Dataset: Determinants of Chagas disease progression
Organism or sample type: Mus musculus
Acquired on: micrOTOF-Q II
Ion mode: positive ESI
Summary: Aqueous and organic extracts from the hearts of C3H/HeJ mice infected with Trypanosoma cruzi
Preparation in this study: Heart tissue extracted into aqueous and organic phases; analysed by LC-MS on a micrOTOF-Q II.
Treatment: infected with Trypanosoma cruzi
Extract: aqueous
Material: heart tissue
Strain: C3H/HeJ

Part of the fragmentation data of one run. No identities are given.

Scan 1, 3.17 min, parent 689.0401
• 120.082;553
• 129.104;999
• 136.079;288
• 209.094;274
• 215.134;156
• 240.135;228
• 244.132;162
• 277.114;164
• 331.170;310
• 574.288;217

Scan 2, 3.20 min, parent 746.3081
• 129.105;751
• 624.146;439
• 624.341;390
• 644.349;999
• 644.847;663
• 686.182;535
• 686.373;787
• 686.578;747
• 686.776;634
• 686.975;529

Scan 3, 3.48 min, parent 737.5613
• 102.056;212
• 110.073;185
• 120.080;999
• 129.103;762
• 159.093;191
• 186.122;178
• 187.147;413
• 229.092;176
• 282.137;220
• 298.165;210

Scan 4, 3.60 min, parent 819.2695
• 110.071;201
• 120.082;823
• 129.103;999
• 130.107;194
• 136.077;438
• 159.093;300
• 187.142;360
• 209.133;221
• 229.091;244
• 300.129;341

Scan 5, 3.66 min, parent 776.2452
• 102.058;182
• 110.074;695
• 120.083;903
• 129.103;999
• 136.075;202
• 186.123;208
• 231.127;164
• 235.115;208
• 240.137;174
• 284.151;169

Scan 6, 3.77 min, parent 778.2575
• 110.073;393
• 120.082;999
• 129.102;949
• 136.076;298
• 159.093;231
• 213.091;241
• 231.126;303
• 240.127;222
• 259.096;191
• 276.169;234

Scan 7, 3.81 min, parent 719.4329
• 110.075;562
• 120.083;582
• 129.105;999
• 136.077;161
• 159.091;500
• 167.096;155
• 228.137;143
• 231.123;158
• 270.119;142
• 310.130;161

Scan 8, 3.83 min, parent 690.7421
• 102.056;245
• 110.072;565
• 120.081;799
• 129.104;999
• 130.061;288
• 136.076;429
• 159.091;369
• 195.092;194
• 209.098;235
• 215.145;198

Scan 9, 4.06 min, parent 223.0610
• 189.021;115
• 191.002;676
• 192.001;103
• 192.995;90
• 196.970;76
• 207.033;952
• 208.034;224
• 209.013;999
• 210.013;248
• 211.011;72

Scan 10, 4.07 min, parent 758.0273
• 102.055;228
• 110.074;533
• 120.082;518
• 129.105;999
• 130.068;300
• 136.077;480
• 173.130;213
• 209.101;211
• 226.123;224
• 240.135;313

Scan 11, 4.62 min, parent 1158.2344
• 1136.109;698
• 1140.267;879
• 1147.669;721
• 1150.069;721
• 1152.218;849
• 1153.603;999
• 1154.130;759
• 1155.988;879
• 1156.248;706
• 1156.397;909

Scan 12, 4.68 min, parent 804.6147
• 102.054;179
• 110.073;426
• 120.080;397
• 129.103;999
• 136.075;258
• 159.092;367
• 169.134;164
• 200.141;197
• 213.086;222
• 231.121;184
